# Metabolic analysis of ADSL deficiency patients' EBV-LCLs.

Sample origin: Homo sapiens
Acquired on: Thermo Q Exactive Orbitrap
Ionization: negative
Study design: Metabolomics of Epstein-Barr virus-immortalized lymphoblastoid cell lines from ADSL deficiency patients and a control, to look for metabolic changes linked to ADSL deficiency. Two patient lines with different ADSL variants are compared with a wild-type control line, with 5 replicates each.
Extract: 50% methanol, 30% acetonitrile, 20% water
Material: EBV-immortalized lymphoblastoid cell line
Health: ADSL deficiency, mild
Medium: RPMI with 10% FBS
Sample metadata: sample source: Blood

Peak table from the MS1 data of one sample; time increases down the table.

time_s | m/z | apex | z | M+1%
818 | 118.918 | 9.5e4 | - | -
818 | 103.060 | 5.3e4 | - | -
819 | 185.046 | 5.4e4 | - | -
820 | 80.917 | 3.2e5 | - | -
820 | 156.067 | 1.1e5 | - | -
822 | 80.012 | 3.5e5 | - | -
822 | 78.919 | 3.2e5 | - | -
822 | 123.946 | 2.9e5 | - | -
822 | 134.895 | 2.7e5 | - | -
822 | 350.861 | 9.9e4 | - | -
822 | 274.881 | 9.8e4 | - | -
823 | 114.056 | 5.5e5 | - | -
823 | 73.030 | 4.2e5 | 1 | 7
823 | 134.047 | 4.1e5 | 1 | 8
823 | 80.965 | 2.7e5 | - | -
823 | 159.066 | 1.3e5 | - | -
823 | 187.061 | 8.1e4 | - | -
825 | 442.018 | 2.7e5 | 1 | 15
825 | 125.900 | 1.4e5 | - | -
825 | 103.015 | 5.5e4 | - | -
827 | 235.954 | 1.9e5 | - | -
827 | 251.962 | 7.5e4 | - | -
828 | 158.944 | 3.6e5 | - | -
828 | 313.931 | 8.7e4 | - | -
828 | 96.985 | 7.5e4 | - | -
828 | 139.023 | 7.1e4 | - | -
828 | 201.077 | 6.7e4 | - | -
828 | 120.046 | 5.2e4 | - | -
829 | 80.917 | 4.0e5 | - | -
829 | 129.056 | 3.9e5 | - | -
829 | 96.977 | 2.6e5 | - | -
829 | 76.970 | 2.1e5 | - | -
829 | 504.929 | 1.3e5 | 1 | 28
830 | 134.895 | 1.5e5 | - | -
830 | 178.844 | 4.9e4 | - | -
832 | 96.978 | 2.2e5 | - | -
833 | 118.918 | 8.5e4 | - | -
834 | 230.530 | 6.2e5 | 2 | 15
834 | 462.068 | 2.0e5 | - | -
834 | 94.993 | 2.0e5 | - | -
834 | 483.965 | 7.9e4 | - | -
834 | 188.093 | 6.7e4 | - | -
836 | 144.975 | 5.9e5 | - | -
836 | 96.960 | 2.3e5 | - | -
836 | 140.919 | 2.2e5 | - | -
836 | 422.088 | 9.3e4 | - | -
837 | 105.936 | 4.2e5 | - | -
837 | 248.023 | 7.4e4 | - | -
838 | 114.056 | 5.1e5 | - | -
838 | 80.917 | 3.4e5 | - | -
838 | 219.186 | 9.5e4 | - | -
838 | 96.973 | 5.6e4 | - | -
838 | 215.093 | 5.2e4 | - | -
839 | 73.030 | 4.3e5 | - | -
839 | 142.917 | 2.4e5 | - | -
841 | 238.109 | 8.0e4 | - | -
842 | 117.929 | 5.5e5 | - | -
842 | 143.916 | 4.8e5 | - | -
842 | 192.911 | 4.4e5 | - | -
842 | 114.934 | 2.7e5 | - | -
842 | 134.895 | 2.6e5 | - | -
842 | 99.926 | 2.5e5 | - | -
842 | 273.883 | 2.3e5 | - | -
842 | 350.861 | 9.0e4 | - | -
842 | 96.966 | 4.9e4 | - | -
843 | 144.975 | 5.9e5 | - | -
844 | 80.917 | 3.2e5 | - | -
844 | 125.900 | 1.2e5 | - | -
844 | 87.020 | 5.2e4 | - | -
846 | 73.030 | 4.2e5 | - | -
846 | 198.937 | 5.0e4 | - | -
847 | 103.999 | 3.2e5 | - | -
848 | 579.028 | 2.6e5 | 1 | 12
851 | 114.056 | 4.4e5 | - | -
851 | 123.946 | 8.3e4 | - | -
851 | 316.850 | 5.1e4 | - | -
852 | 224.916 | 3.3e5 | - | -
852 | 264.908 | 2.0e5 | - | -
852 | 258.892 | 1.0e5 | - | -
852 | 219.186 | 1.0e5 | - | -
852 | 366.857 | 7.2e4 | - | -
852 | 219.144 | 5.9e4 | - | -
854 | 96.978 | 2.1e5 | - | -
854 | 280.874 | 8.8e4 | - | -
855 | 219.207 | 4.8e4 | - | -
856 | 105.936 | 5.6e5 | - | -
856 | 94.993 | 2.1e5 | - | -
859 | 80.965 | 2.4e5 | - | -
859 | 76.970 | 2.4e5 | - | -
860 | 481.978 | 9.9e4 | - | -
860 | 183.077 | 5.3e4 | - | -
861 | 144.975 | 6.0e5 | - | -
861 | 96.978 | 2.2e5 | - | -
865 | 78.919 | 3.3e5 | - | -
865 | 125.900 | 1.2e5 | - | -
866 | 126.905 | 1.6e5 | - | -
868 | 226.030 | 5.2e5 | 2 | 17
868 | 196.903 | 3.0e5 | - | -
868 | 134.895 | 2.4e5 | - | -
868 | 80.965 | 2.4e5 | - | -
868 | 123.946 | 2.3e5 | - | -
868 | 96.978 | 2.3e5 | - | -
868 | 76.970 | 2.2e5 | - | -
868 | 238.128 | 1.6e5 | - | -
868 | 118.927 | 1.3e5 | - | -
868 | 131.083 | 1.2e5 | - | -
868 | 136.892 | 7.9e4 | - | -
869 | 114.056 | 4.5e5 | - | -
869 | 80.917 | 3.3e5 | - | -
869 | 87.009 | 2.9e5 | - | -
869 | 453.067 | 2.6e5 | 1 | 14
869 | 232.925 | 1.6e5 | - | -
870 | 94.993 | 2.4e5 | - | -
878 | 105.936 | 4.7e5 | - | -
878 | 96.978 | 2.2e5 | - | -
879 | 101.024 | 3.9e5 | - | -
880 | 125.900 | 1.2e5 | - | -
880 | 338.989 | 8.4e4 | - | -
882 | 105.936 | 5.3e5 | - | -
882 | 80.917 | 3.2e5 | - | -
882 | 94.993 | 2.8e5 | - | -
883 | 219.186 | 9.4e4 | - | -
883 | 205.160 | 8.7e4 | - | -
883 | 406.850 | 5.3e4 | - | -
884 | 73.030 | 4.0e5 | - | -
884 | 111.020 | 2.0e5 | - | -
884 | 163.061 | 1.1e5 | - | -
884 | 145.087 | 5.7e4 | - | -
887 | 83.036 | 8.7e4 | - | -
888 | 125.900 | 1.0e5 | - | -
891 | 129.056 | 3.6e5 | - | -
891 | 78.919 | 3.0e5 | - | -
892 | 78.959 | 3.3e5 | - | -
892 | 302.052 | 1.5e5 | - | -
893 | 146.966 | 3.3e5 | - | -
894 | 114.056 | 4.3e5 | 1 | 7
894 | 76.970 | 2.4e5 | - | -
894 | 164.035 | 1.6e5 | - | -
896 | 144.975 | 6.4e5 | - | -
896 | 125.900 | 1.3e5 | - | -
896 | 141.056 | 6.6e4 | - | -
898 | 105.936 | 4.5e5 | - | -
900 | 96.977 | 2.3e5 | - | -
901 | 521.984 | 8.7e4 | - | -
903 | 98.025 | 3.9e5 | - | -
903 | 73.030 | 3.8e5 | - | -
905 | 117.929 | 6.3e5 | - | -
905 | 114.934 | 3.2e5 | - | -
905 | 134.895 | 2.3e5 | - | -
905 | 99.926 | 1.5e5 | - | -
905 | 118.927 | 1.4e5 | - | -
906 | 80.917 | 3.4e5 | - | -
906 | 293.176 | 1.1e5 | - | -
906 | 346.845 | 8.6e4 | - | -
907 | 114.056 | 4.1e5 | - | -
908 | 105.936 | 4.6e5 | - | -
908 | 142.051 | 2.3e5 | - | -
910 | 134.047 | 3.4e5 | - | -
910 | 125.900 | 1.0e5 | - | -
911 | 219.167 | 8.3e4 | - | -
912 | 219.186 | 9.7e4 | - | -
913 | 73.030 | 3.9e5 | - | -
915 | 78.959 | 3.0e5 | - | -
916 | 94.038 | 2.2e5 | - | -
916 | 76.970 | 1.9e5 | - | -
916 | 240.144 | 5.8e4 | - | -
920 | 174.955 | 1.2e5 | - | -
920 | 219.186 | 9.6e4 | - | -
920 | 125.900 | 8.9e4 | - | -
921 | 99.020 | 5.6e4 | - | -
922 | 73.030 | 3.9e5 | - | -
922 | 94.993 | 3.3e5 | - | -
922 | 123.946 | 2.8e5 | - | -
922 | 145.098 | 2.3e5 | - | -
922 | 134.895 | 1.6e5 | - | -
922 | 118.918 | 7.2e4 | - | -
925 | 125.900 | 1.0e5 | - | -
925 | 170.102 | 5.2e4 | - | -
928 | 76.970 | 2.2e5 | - | -
929 | 140.919 | 2.2e5 | - | -
931 | 80.917 | 3.2e5 | - | -
931 | 96.977 | 2.6e5 | - | -
933 | 146.966 | 3.1e5 | - | -
935 | 125.900 | 1.2e5 | - | -
936 | 101.024 | 3.7e5 | 1 | 7
936 | 134.047 | 3.5e5 | - | -
936 | 142.051 | 2.2e5 | - | -
936 | 116.935 | 5.1e4 | - | -
938 | 105.936 | 5.2e5 | - | -
938 | 80.965 | 2.5e5 | - | -
940 | 78.959 | 2.2e5 | - | -
945 | 114.056 | 3.9e5 | - | -
945 | 94.993 | 3.9e5 | - | -
945 | 173.957 | 1.6e5 | 1 | 17
945 | 125.900 | 1.0e5 | - | -
947 | 128.035 | 2.8e5 | - | -
947 | 195.086 | 2.5e5 | - | -
947 | 154.947 | 2.0e5 | - | -
947 | 235.079 | 7.3e4 | - | -
948 | 131.083 | 3.1e5 | - | -
